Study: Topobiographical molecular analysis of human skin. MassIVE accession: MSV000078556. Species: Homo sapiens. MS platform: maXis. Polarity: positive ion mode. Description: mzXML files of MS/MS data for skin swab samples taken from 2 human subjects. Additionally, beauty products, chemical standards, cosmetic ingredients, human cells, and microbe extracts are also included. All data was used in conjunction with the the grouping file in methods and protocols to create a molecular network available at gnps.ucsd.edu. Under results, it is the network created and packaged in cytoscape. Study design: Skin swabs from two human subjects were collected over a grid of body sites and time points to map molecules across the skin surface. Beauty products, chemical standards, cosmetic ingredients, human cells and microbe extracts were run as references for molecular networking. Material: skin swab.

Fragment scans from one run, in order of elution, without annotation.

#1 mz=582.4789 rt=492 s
(564.461 19%)|(355.261 15%)|(326.230 17%)
(308.223 20%)|(301.223 17%)|(300.218 63%)
(284.204 13%)|(283.210 25%)|(282.206 100%)
(236.204 16%)|(207.176 24%)|(206.168 12%)
(189.170 11%)|(121.098 13%)

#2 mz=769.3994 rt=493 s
(469.224 7%)|(457.286 12%)|(456.278 35%)
(455.276 100%)|(338.113 7%)|(337.105 74%)
(294.278 6%)|(160.105 7%)|(149.098 6%)
(137.133 6%)|(135.084 7%)|(127.148 6%)
(113.070 6%)|(105.032 7%)

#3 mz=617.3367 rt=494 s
(617.331 100%)|(615.458 6%)|(597.493 4%)
(579.469 4%)|(537.424 4%)|(498.380 5%)
(497.381 8%)|(425.324 3%)|(344.244 6%)
(327.236 10%)|(326.233 12%)|(308.224 7%)
(239.084 4%)|(142.938 5%)

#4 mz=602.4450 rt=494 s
(602.443 100%)|(600.453 12%)|(599.540 11%)
(589.697 12%)|(365.311 10%)|(282.205 17%)
(273.122 9%)|(261.138 9%)|(241.174 10%)
(234.183 11%)|(190.075 11%)|(173.147 9%)
(168.139 10%)|(95.090 11%)

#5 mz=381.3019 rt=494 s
(379.318 100%)|(379.156 42%)|(359.203 59%)
(347.315 37%)|(338.230 39%)|(263.278 36%)
(225.042 36%)|(206.082 41%)|(185.140 39%)
(181.045 36%)|(175.160 42%)|(149.141 36%)
(119.100 34%)|(112.986 37%)

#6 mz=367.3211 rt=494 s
(367.318 30%)|(365.135 100%)

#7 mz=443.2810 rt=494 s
(441.371 100%)|(441.312 20%)|(441.240 18%)
(409.660 18%)|(404.349 19%)|(395.770 18%)
(245.197 23%)|(233.158 18%)|(207.177 18%)
(175.910 21%)|(161.103 18%)|(146.109 18%)
(137.103 17%)|(97.097 21%)

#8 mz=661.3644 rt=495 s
(661.356 100%)|(659.453 11%)|(581.414 10%)
(581.400 5%)|(557.409 5%)|(542.415 6%)
(541.408 23%)|(340.274 4%)|(339.181 5%)
(265.102 6%)|(212.978 4%)|(195.057 6%)
(142.936 5%)|(107.005 4%)

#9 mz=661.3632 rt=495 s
(661.356 100%)|(659.518 3%)|(658.442 4%)
(582.386 4%)|(581.401 6%)|(542.402 8%)
(541.406 19%)|(497.400 4%)|(309.754 3%)
(265.104 4%)|(239.087 6%)|(227.203 3%)
(195.062 4%)|(142.938 5%)

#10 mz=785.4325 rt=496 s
(691.492 22%)|(444.282 24%)|(443.280 59%)
(428.098 10%)|(420.333 8%)|(369.389 9%)
(366.141 31%)|(365.136 100%)|(337.102 13%)
(306.126 8%)|(301.171 8%)|(249.136 8%)
(163.078 10%)|(151.115 9%)

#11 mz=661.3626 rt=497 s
(661.354 100%)|(659.487 10%)|(659.378 10%)
(557.405 10%)|(542.411 12%)|(541.408 15%)
(465.334 8%)|(443.284 8%)|(373.298 9%)
(337.103 9%)|(326.220 8%)|(282.123 9%)
(207.125 9%)|(142.939 10%)

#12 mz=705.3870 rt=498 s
(705.383 99%)|(586.435 11%)|(585.435 28%)
(417.789 6%)|(375.204 6%)|(366.140 8%)
(365.136 100%)|(298.743 5%)|(283.108 7%)
(243.118 7%)|(239.088 8%)|(164.085 5%)
(159.123 9%)|(116.080 5%)

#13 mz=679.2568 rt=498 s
(603.435 10%)|(599.503 6%)|(598.489 11%)
(369.351 6%)|(367.145 6%)|(366.138 31%)
(365.136 100%)|(339.101 6%)|(338.108 17%)
(337.106 46%)|(283.267 8%)|(269.718 7%)
(247.134 7%)|(206.145 6%)

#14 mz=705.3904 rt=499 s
(705.382 100%)|(702.496 8%)|(586.427 17%)
(585.431 40%)|(537.391 9%)|(377.315 12%)
(366.137 36%)|(365.135 83%)|(341.088 10%)
(314.162 8%)|(283.117 8%)|(264.063 8%)
(241.091 9%)|(239.089 9%)

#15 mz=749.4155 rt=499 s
(749.410 100%)|(747.504 8%)|(648.477 8%)
(647.484 12%)|(645.445 8%)|(631.468 8%)
(630.464 20%)|(629.460 19%)|(443.277 8%)
(269.721 15%)|(214.155 12%)|(174.155 8%)
(149.061 8%)|(115.111 9%)

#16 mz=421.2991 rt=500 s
(419.309 35%)|(402.200 7%)|(256.234 30%)
(255.232 90%)|(245.231 8%)|(205.192 7%)
(177.120 7%)|(171.133 6%)|(151.065 6%)
(150.968 6%)|(150.064 20%)|(149.059 100%)
(146.109 6%)|(105.033 32%)

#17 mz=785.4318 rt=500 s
(692.504 5%)|(691.493 4%)|(687.542 3%)
(686.541 3%)|(445.287 4%)|(444.277 14%)
(443.275 45%)|(367.140 9%)|(366.138 27%)
(365.136 100%)

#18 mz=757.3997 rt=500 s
(755.571 5%)|(754.545 12%)|(754.055 4%)
(674.501 4%)|(445.280 6%)|(444.280 31%)
(443.275 100%)|(365.138 7%)|(338.106 19%)
(337.105 96%)|(272.199 6%)|(214.151 7%)
(173.154 5%)|(115.115 4%)

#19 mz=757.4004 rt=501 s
(755.558 17%)|(754.548 46%)|(754.047 25%)
(444.269 21%)|(443.276 51%)|(420.323 12%)
(419.313 51%)|(397.332 15%)|(365.131 73%)
(338.110 22%)|(337.104 100%)|(272.209 14%)
(161.136 12%)|(97.066 11%)

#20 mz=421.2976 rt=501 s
(419.313 100%)|(417.878 4%)|(255.229 5%)
(147.121 3%)|(99.080 3%)

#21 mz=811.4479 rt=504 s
(809.554 8%)|(775.601 5%)|(471.297 6%)
(470.294 36%)|(469.289 77%)|(437.255 5%)
(382.999 5%)|(366.137 26%)|(365.135 100%)
(351.124 6%)|(318.810 5%)|(255.229 5%)
(114.056 6%)|(109.101 5%)

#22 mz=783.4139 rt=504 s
(691.514 5%)|(472.299 9%)|(470.297 26%)
(469.291 100%)|(379.365 5%)|(338.109 17%)
(337.236 5%)|(337.104 83%)|(272.134 5%)
(261.185 5%)|(215.119 6%)|(175.131 5%)
(159.118 5%)|(109.095 5%)

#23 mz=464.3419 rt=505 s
(315.118 5%)|(282.250 17%)|(281.247 100%)
(268.236 12%)|(267.229 25%)|(211.095 5%)
(209.084 4%)|(167.109 4%)|(163.074 11%)
(150.062 8%)|(149.060 80%)|(135.119 6%)
(123.080 4%)|(105.033 20%)

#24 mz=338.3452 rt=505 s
(338.341 100%)|(322.319 28%)|(321.309 48%)
(303.304 29%)|(170.154 18%)|(149.133 23%)
(137.133 19%)|(128.103 19%)|(123.114 37%)
(119.961 19%)|(111.119 19%)|(109.102 19%)
(105.040 19%)|(96.089 19%)

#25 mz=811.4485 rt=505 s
(808.578 5%)|(807.645 5%)|(807.580 5%)
(471.301 6%)|(470.291 21%)|(469.291 76%)
(367.145 7%)|(366.136 22%)|(365.136 100%)
(337.105 5%)|(325.251 5%)|(243.155 6%)
(233.177 5%)|(205.144 4%)

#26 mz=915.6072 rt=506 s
(911.610 5%)|(873.608 4%)|(789.991 6%)
(586.987 4%)|(471.299 5%)|(470.292 47%)
(469.291 100%)|(433.960 4%)|(324.917 4%)
(319.944 4%)|(297.284 4%)|(254.995 4%)
(214.158 4%)|(202.982 4%)

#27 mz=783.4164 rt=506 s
(521.457 7%)|(471.298 19%)|(470.295 23%)
(469.290 100%)|(468.574 7%)|(433.256 7%)
(408.687 9%)|(385.287 9%)|(371.172 7%)
(365.143 12%)|(338.110 10%)|(337.106 88%)
(329.807 7%)|(328.263 8%)

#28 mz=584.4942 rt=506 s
(567.479 13%)|(566.477 14%)|(329.253 9%)
(328.251 34%)|(312.237 6%)|(311.245 36%)
(310.237 100%)|(295.227 11%)|(269.206 5%)
(235.205 13%)|(217.194 8%)|(121.104 7%)
(109.100 8%)|(95.083 9%)

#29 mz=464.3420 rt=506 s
(448.318 5%)|(447.313 7%)|(283.254 5%)
(282.251 19%)|(281.247 100%)|(268.240 6%)
(267.232 52%)|(211.098 12%)|(163.075 35%)
(150.063 10%)|(149.060 86%)|(135.121 6%)
(121.100 6%)|(105.034 25%)

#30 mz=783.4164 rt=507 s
(471.298 9%)|(470.296 38%)|(469.292 100%)
(422.272 3%)|(365.147 5%)|(338.107 21%)
(337.104 70%)

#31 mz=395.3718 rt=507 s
(395.366 100%)|(275.274 6%)|(255.210 6%)
(241.192 6%)|(221.225 6%)|(173.132 8%)
(159.117 6%)|(147.117 7%)|(145.103 12%)
(133.101 9%)|(131.085 10%)|(119.086 8%)
(117.071 7%)|(105.070 15%)

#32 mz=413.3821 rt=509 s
(413.378 100%)|(396.367 36%)|(395.365 86%)
(261.259 10%)|(255.210 10%)|(227.185 9%)
(217.154 10%)|(213.164 13%)|(159.117 13%)
(157.099 17%)|(144.091 21%)|(132.093 11%)
(131.085 13%)|(105.067 12%)

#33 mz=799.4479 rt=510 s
(795.608 8%)|(750.494 5%)|(633.453 4%)
(459.300 17%)|(458.297 17%)|(457.292 91%)
(367.144 9%)|(366.137 43%)|(365.135 100%)
(293.099 4%)|(277.752 5%)|(269.712 5%)
(228.136 5%)|(223.143 5%)

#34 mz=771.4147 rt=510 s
(755.579 6%)|(459.291 8%)|(458.292 27%)
(457.385 4%)|(457.293 100%)|(455.733 5%)
(387.229 4%)|(366.144 4%)|(347.236 4%)
(339.104 7%)|(338.108 23%)|(337.103 54%)
(314.867 5%)|(284.248 5%)

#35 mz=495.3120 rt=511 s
(495.307 100%)|(493.360 5%)|(460.815 4%)
(297.205 4%)|(242.183 4%)|(228.157 7%)
(227.162 4%)|(193.199 4%)|(177.136 4%)
(177.090 7%)|(127.112 4%)|(121.103 4%)
(109.105 4%)|(107.085 4%)

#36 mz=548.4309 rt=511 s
(548.426 100%)|(546.401 21%)|(542.380 18%)
(540.912 37%)|(540.416 18%)|(539.914 53%)
(405.320 13%)|(270.218 18%)|(269.720 20%)
(231.192 13%)|(175.131 17%)|(173.155 44%)
(117.090 29%)|(115.109 21%)

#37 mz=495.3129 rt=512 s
(495.307 100%)|(493.402 3%)|(355.257 4%)
(323.897 3%)|(249.141 3%)|(242.172 6%)
(227.167 3%)|(209.157 5%)|(177.089 6%)
(169.198 3%)|(151.113 3%)|(143.104 3%)
(137.137 3%)|(133.084 3%)

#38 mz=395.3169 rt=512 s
(395.312 100%)|(357.788 5%)|(346.923 5%)
(339.650 6%)|(293.297 5%)|(259.219 5%)
(247.240 5%)|(195.122 5%)|(184.986 5%)
(147.113 5%)|(140.153 5%)|(137.061 5%)
(116.063 6%)|(107.085 5%)

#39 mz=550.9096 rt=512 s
(549.403 27%)|(548.929 61%)|(548.424 100%)
(542.888 54%)|(542.386 87%)|(540.911 35%)
(540.410 61%)|(539.909 89%)|(330.247 23%)
(231.195 30%)|(174.155 23%)|(173.155 46%)
(141.113 33%)|(115.110 34%)

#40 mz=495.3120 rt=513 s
(495.308 100%)|(493.377 7%)|(493.305 11%)
(451.381 8%)|(449.407 7%)|(270.323 8%)
(270.159 8%)|(242.910 7%)|(209.150 10%)
(173.129 8%)|(165.077 7%)|(162.137 8%)
(154.094 7%)|(83.071 7%)

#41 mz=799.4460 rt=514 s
(459.294 4%)|(458.298 21%)|(457.289 57%)
(367.143 7%)|(366.138 35%)|(365.136 100%)
(107.083 3%)

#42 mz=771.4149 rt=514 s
(459.297 4%)|(458.294 19%)|(457.292 85%)
(339.113 9%)|(338.106 25%)|(337.104 100%)
(295.224 4%)|(269.722 4%)|(245.153 3%)
(184.889 4%)

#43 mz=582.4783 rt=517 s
(566.477 10%)|(565.464 9%)|(564.457 21%)
(344.245 14%)|(327.237 26%)|(326.232 100%)
(309.219 18%)|(308.219 66%)|(300.213 14%)
(282.206 20%)|(251.199 13%)|(233.190 14%)
(215.179 13%)|(135.116 10%)

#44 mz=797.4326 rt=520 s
(794.655 8%)|(485.323 15%)|(484.309 48%)
(483.370 8%)|(483.307 100%)|(483.230 10%)
(399.191 9%)|(381.215 8%)|(370.973 8%)
(337.104 98%)|(175.136 8%)|(142.973 8%)
(123.118 9%)|(107.970 8%)

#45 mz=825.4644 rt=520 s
(822.695 8%)|(485.310 11%)|(484.313 31%)
(483.310 87%)|(413.282 8%)|(366.139 35%)
(365.135 100%)|(283.267 9%)|(262.882 8%)
(241.197 8%)|(200.866 7%)|(175.141 8%)
(122.074 8%)|(99.049 9%)

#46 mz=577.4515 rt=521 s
(577.444 100%)|(575.413 11%)|(572.412 12%)
(571.910 16%)|(571.412 33%)|(569.946 9%)
(569.435 16%)|(568.928 29%)|(560.499 12%)
(272.198 15%)|(261.114 10%)|(233.185 11%)
(231.199 10%)|(115.111 14%)

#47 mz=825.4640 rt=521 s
(822.113 7%)|(792.723 8%)|(485.309 22%)
(484.313 35%)|(483.307 100%)|(482.693 7%)
(455.177 7%)|(447.245 7%)|(366.138 8%)
(365.133 88%)|(346.938 7%)|(330.164 7%)
(264.173 9%)|(153.096 7%)

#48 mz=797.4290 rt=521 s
(795.626 10%)|(485.307 12%)|(484.314 55%)
(483.309 100%)|(457.318 7%)|(347.175 6%)
(338.106 7%)|(337.104 58%)|(268.964 7%)
(199.165 6%)|(198.091 6%)|(170.104 6%)
(133.084 6%)|(105.032 6%)

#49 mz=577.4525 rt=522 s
(577.446 100%)|(575.435 8%)|(572.416 10%)
(571.906 8%)|(571.410 8%)|(570.439 11%)
(569.436 27%)|(568.935 59%)|(379.830 7%)
(337.102 9%)|(243.177 12%)|(174.166 7%)
(173.152 21%)|(117.090 8%)

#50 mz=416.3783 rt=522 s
(399.337 8%)|(361.351 6%)|(309.272 6%)
(282.250 15%)|(281.247 100%)|(270.856 6%)
(237.230 7%)|(177.091 7%)|(163.131 10%)
(145.120 11%)|(135.119 7%)|(105.036 5%)
(104.044 6%)|(95.084 8%)

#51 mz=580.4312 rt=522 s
(580.424 100%)|(578.451 46%)|(577.948 70%)
(577.444 75%)|(571.910 17%)|(571.405 25%)
(569.940 21%)|(569.431 45%)|(568.929 42%)
(291.218 17%)|(272.193 19%)|(241.197 17%)
(117.092 24%)|(115.111 27%)

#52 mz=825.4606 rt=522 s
(822.554 6%)|(822.010 6%)|(818.144 6%)
(532.879 6%)|(485.317 10%)|(484.310 19%)
(483.310 66%)|(403.877 7%)|(366.141 16%)
(365.134 100%)|(360.116 6%)|(348.944 6%)
(175.131 6%)|(165.087 6%)

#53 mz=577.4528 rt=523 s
(577.446 100%)|(575.476 8%)|(575.379 8%)
(574.475 9%)|(571.899 14%)|(571.409 18%)
(570.438 8%)|(569.930 9%)|(569.432 25%)
(568.929 47%)|(347.271 8%)|(298.735 11%)
(173.153 24%)|(115.110 11%)

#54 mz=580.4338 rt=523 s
(580.426 100%)|(578.449 65%)|(577.948 75%)
(577.444 54%)|(571.908 22%)|(571.408 32%)
(569.935 13%)|(569.427 43%)|(568.936 18%)
(337.107 14%)|(272.192 17%)|(232.200 13%)
(173.154 41%)|(115.109 27%)

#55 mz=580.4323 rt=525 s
(580.426 100%)|(578.449 45%)|(577.945 95%)
(577.442 57%)|(571.913 21%)|(571.414 24%)
(569.938 27%)|(569.439 41%)|(568.937 24%)
(301.219 17%)|(298.742 19%)|(269.716 21%)
(173.154 20%)|(115.112 16%)

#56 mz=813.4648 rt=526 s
(793.556 7%)|(496.310 7%)|(472.386 7%)
(472.311 19%)|(471.307 60%)|(471.246 7%)
(367.140 7%)|(366.138 37%)|(365.137 100%)
(344.796 8%)|(324.820 7%)|(303.200 8%)
(225.003 8%)|(207.818 7%)

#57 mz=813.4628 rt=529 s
(472.310 24%)|(471.307 46%)|(366.138 18%)
(365.136 100%)|(163.073 4%)

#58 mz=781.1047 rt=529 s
(779.254 4%)|(775.555 4%)|(772.066 4%)
(563.378 4%)|(472.310 14%)|(471.307 100%)
(466.349 4%)|(365.133 13%)|(338.111 9%)
(337.104 53%)|(291.220 3%)|(233.170 4%)
(173.151 7%)|(115.113 6%)

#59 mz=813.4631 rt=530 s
(810.648 3%)|(473.308 5%)|(472.312 20%)
(471.310 41%)|(366.139 19%)|(365.136 100%)

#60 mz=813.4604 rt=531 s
(811.679 8%)|(810.654 9%)|(793.628 9%)
(505.415 9%)|(472.309 44%)|(471.309 69%)
(366.135 37%)|(365.134 100%)|(338.108 9%)
(337.097 14%)|(289.236 17%)|(227.204 8%)
(218.176 8%)|(145.125 17%)

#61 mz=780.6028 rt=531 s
(780.592 100%)|(778.668 6%)|(471.306 29%)
(371.247 7%)|(366.143 6%)|(365.134 26%)
(337.105 25%)|(284.263 6%)|(269.716 6%)
(234.180 11%)|(233.172 8%)|(173.154 27%)
(117.093 8%)|(115.114 11%)

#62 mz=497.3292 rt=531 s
(495.326 49%)|(458.403 60%)|(455.313 51%)
(449.378 100%)|(256.190 43%)|(251.205 96%)
(193.199 51%)|(179.095 40%)|(171.141 45%)
(164.093 53%)|(163.078 45%)|(119.083 55%)
(107.966 45%)|(107.086 49%)

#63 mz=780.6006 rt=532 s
(780.594 100%)|(778.519 5%)|(776.546 5%)
(772.081 8%)|(471.320 5%)|(365.137 30%)
(337.273 5%)|(269.715 6%)|(231.195 20%)
(176.169 5%)|(175.130 6%)|(173.153 18%)
(117.090 6%)|(115.111 15%)

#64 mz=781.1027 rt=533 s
(778.632 23%)|(772.566 26%)|(613.472 25%)
(365.136 100%)|(337.108 24%)|(307.160 24%)
(283.261 31%)|(255.226 35%)|(241.203 24%)
(233.175 32%)|(231.196 53%)|(173.155 48%)
(117.091 45%)|(115.112 56%)

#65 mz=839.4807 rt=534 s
(676.020 6%)|(500.334 7%)|(499.327 6%)
(498.327 30%)|(497.324 81%)|(442.058 5%)
(367.136 6%)|(366.137 36%)|(365.135 100%)
(360.007 5%)|(323.221 5%)|(307.212 5%)
(283.260 5%)|(253.239 5%)

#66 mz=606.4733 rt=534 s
(606.466 100%)|(604.485 6%)|(600.430 8%)
(598.956 9%)|(598.450 20%)|(597.955 32%)
(289.239 5%)|(269.724 9%)|(233.177 5%)
(231.194 8%)|(175.134 5%)|(173.153 16%)
(117.089 15%)|(115.112 7%)

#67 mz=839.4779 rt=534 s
(837.700 6%)|(830.127 4%)|(500.326 4%)
(499.325 8%)|(498.323 25%)|(497.323 100%)
(469.836 4%)|(367.137 4%)|(366.183 4%)
(366.136 30%)|(365.136 88%)|(296.962 3%)
(266.924 4%)|(163.073 3%)

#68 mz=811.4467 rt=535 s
(721.603 5%)|(526.952 5%)|(499.332 15%)
(498.325 37%)|(497.323 100%)|(338.105 20%)
(337.105 72%)|(283.265 5%)|(260.145 6%)
(255.237 9%)|(227.204 5%)|(174.137 4%)
(123.958 5%)|(109.062 6%)

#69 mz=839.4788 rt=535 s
(836.014 6%)|(779.677 4%)|(597.454 4%)
(579.228 5%)|(499.328 8%)|(498.328 33%)
(497.325 100%)|(424.789 4%)|(368.179 5%)
(367.139 5%)|(366.136 27%)|(365.136 98%)
(227.201 4%)|(165.093 4%)

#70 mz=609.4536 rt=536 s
(609.447 100%)|(607.468 41%)|(606.969 74%)
(606.466 92%)|(600.939 9%)|(600.427 14%)
(598.960 8%)|(598.454 18%)|(597.950 32%)
(330.240 11%)|(243.174 8%)|(173.152 29%)
(117.092 9%)|(115.111 12%)

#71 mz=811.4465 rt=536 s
(499.330 4%)|(498.325 34%)|(497.323 100%)
(365.145 6%)|(339.101 6%)|(338.107 7%)
(337.103 62%)|(309.209 5%)|(283.277 4%)
(244.161 4%)|(241.221 4%)|(239.175 4%)
(199.148 4%)|(175.130 4%)

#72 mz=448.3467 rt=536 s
(448.351 12%)|(442.251 8%)|(433.211 10%)
(405.347 7%)|(365.135 9%)|(310.283 18%)
(309.277 93%)|(195.175 8%)|(195.118 15%)
(178.092 16%)|(177.091 100%)|(106.039 8%)
(105.033 10%)|(93.067 10%)

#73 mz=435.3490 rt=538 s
(435.345 100%)|(433.283 12%)|(398.262 7%)
(391.340 8%)|(331.253 7%)|(311.286 7%)
(297.283 9%)|(291.885 9%)|(243.937 8%)
(239.157 6%)|(214.964 6%)|(196.973 7%)
(155.068 8%)|(142.999 8%)

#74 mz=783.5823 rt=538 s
(783.572 95%)|(781.697 7%)|(781.597 83%)
(781.094 100%)|(780.590 86%)|(773.063 8%)
(501.888 7%)|(366.137 12%)|(365.135 15%)
(337.106 7%)|(233.177 11%)|(173.156 30%)
(117.090 15%)|(116.081 6%)

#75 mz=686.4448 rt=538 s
(686.438 100%)|(684.000 44%)|(665.447 38%)
(609.401 32%)|(538.425 32%)|(413.355 37%)
(384.134 35%)|(373.997 32%)|(353.081 32%)
(221.132 37%)|(214.154 41%)|(175.136 38%)
(171.133 31%)|(147.077 31%)

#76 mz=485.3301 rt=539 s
(451.372 30%)|(315.175 30%)|(287.159 24%)
(283.177 28%)|(270.856 29%)|(265.971 24%)
(237.214 28%)|(199.126 24%)|(193.020 24%)
(167.025 25%)|(163.073 28%)|(141.111 100%)
(119.079 30%)|(95.049 24%)

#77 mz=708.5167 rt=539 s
(708.511 17%)|(664.451 13%)|(663.450 17%)
(607.397 8%)|(495.267 10%)|(440.207 7%)
(439.207 19%)|(383.133 16%)|(366.217 6%)
(366.137 39%)|(365.137 100%)|(364.908 5%)
(327.079 14%)|(269.249 8%)

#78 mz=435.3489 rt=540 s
(435.343 100%)|(433.330 9%)|(421.348 6%)
(419.368 5%)|(391.339 4%)|(337.165 6%)
(311.163 6%)|(297.277 6%)|(227.198 5%)
(195.119 7%)|(177.095 17%)|(126.133 6%)
(115.971 6%)

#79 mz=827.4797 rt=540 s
(825.639 10%)|(825.547 13%)|(744.391 8%)
(487.330 10%)|(486.322 34%)|(485.320 56%)
(367.144 12%)|(366.139 16%)|(365.137 100%)
(299.934 9%)|(291.210 9%)|(255.230 11%)
(231.192 8%)|(97.064 9%)

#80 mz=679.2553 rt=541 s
(664.453 26%)|(663.453 62%)|(608.394 9%)
(495.264 9%)|(440.205 15%)|(439.201 34%)
(384.143 12%)|(383.139 28%)|(367.141 9%)
(366.136 22%)|(365.137 100%)|(338.109 11%)
(337.105 47%)|(327.075 20%)

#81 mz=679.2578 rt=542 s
(665.462 11%)|(664.449 25%)|(663.453 37%)
(496.268 9%)|(495.271 10%)|(439.210 9%)
(383.141 24%)|(367.139 7%)|(366.138 31%)
(365.137 100%)|(337.104 46%)|(328.084 7%)
(327.078 10%)|(251.043 6%)

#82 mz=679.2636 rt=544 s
(676.606 7%)|(665.467 11%)|(664.450 21%)
(663.455 33%)|(495.266 8%)|(439.205 10%)
(383.141 16%)|(367.142 11%)|(366.142 16%)
(365.136 100%)|(337.103 69%)|(327.081 23%)
(283.261 8%)|(251.043 9%)

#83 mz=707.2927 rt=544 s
(705.452 5%)|(704.615 6%)|(703.551 4%)
(663.426 5%)|(658.873 5%)|(439.200 5%)
(396.938 5%)|(383.149 7%)|(366.142 21%)
(365.136 100%)|(342.758 6%)|(307.938 4%)
(272.708 5%)|(115.118 5%)

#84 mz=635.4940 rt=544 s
(635.486 100%)|(633.512 11%)|(633.458 11%)
(632.582 13%)|(627.473 13%)|(626.977 15%)
(359.945 11%)|(337.102 12%)|(321.275 10%)
(283.260 12%)|(233.174 12%)|(173.154 12%)
(129.088 9%)|(117.092 13%)

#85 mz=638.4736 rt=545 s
(638.467 78%)|(636.494 54%)|(635.992 54%)
(635.490 100%)|(629.952 20%)|(629.438 20%)
(626.973 19%)|(575.091 12%)|(485.318 12%)
(369.269 13%)|(261.160 11%)|(233.169 15%)
(173.152 25%)|(117.091 17%)

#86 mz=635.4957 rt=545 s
(633.478 16%)|(629.446 37%)|(628.475 16%)
(627.471 57%)|(626.972 100%)|(337.096 13%)
(307.244 14%)|(298.743 22%)|(289.233 18%)
(283.267 15%)|(269.723 26%)|(173.153 16%)
(117.090 18%)|(115.110 18%)

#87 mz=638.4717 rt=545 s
(638.466 100%)|(636.486 35%)|(635.989 56%)
(635.820 8%)|(635.486 88%)|(630.456 8%)
(629.456 10%)|(627.984 13%)|(627.476 24%)
(626.981 14%)|(231.193 13%)|(173.154 16%)
(117.090 10%)|(115.111 15%)

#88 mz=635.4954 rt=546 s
(635.490 100%)|(629.946 5%)|(629.454 4%)
(628.480 2%)|(627.982 5%)|(627.474 12%)
(626.973 14%)|(327.760 4%)|(283.263 3%)
(269.719 4%)|(231.196 5%)|(173.154 8%)
(117.091 7%)|(115.112 5%)

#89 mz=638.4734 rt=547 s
(638.465 100%)|(636.492 71%)|(635.989 98%)
(635.489 100%)|(629.458 10%)|(627.970 10%)
(627.472 20%)|(626.976 22%)|(269.721 9%)
(233.170 10%)|(231.190 13%)|(214.159 9%)
(173.152 16%)|(117.089 13%)

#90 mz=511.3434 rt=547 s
(511.341 100%)|(509.678 11%)|(509.546 33%)
(509.341 9%)|(508.544 38%)|(344.195 10%)
(282.952 8%)|(269.248 8%)|(256.265 23%)
(228.245 10%)|(209.107 8%)|(169.120 9%)
(136.080 8%)|(131.086 9%)

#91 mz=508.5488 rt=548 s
(508.542 100%)|(424.349 9%)|(423.361 9%)
(423.204 7%)|(370.794 7%)|(337.105 7%)
(323.214 8%)|(309.277 10%)|(256.261 14%)
(205.121 8%)|(163.073 11%)|(158.152 7%)
(149.061 8%)|(103.095 8%)
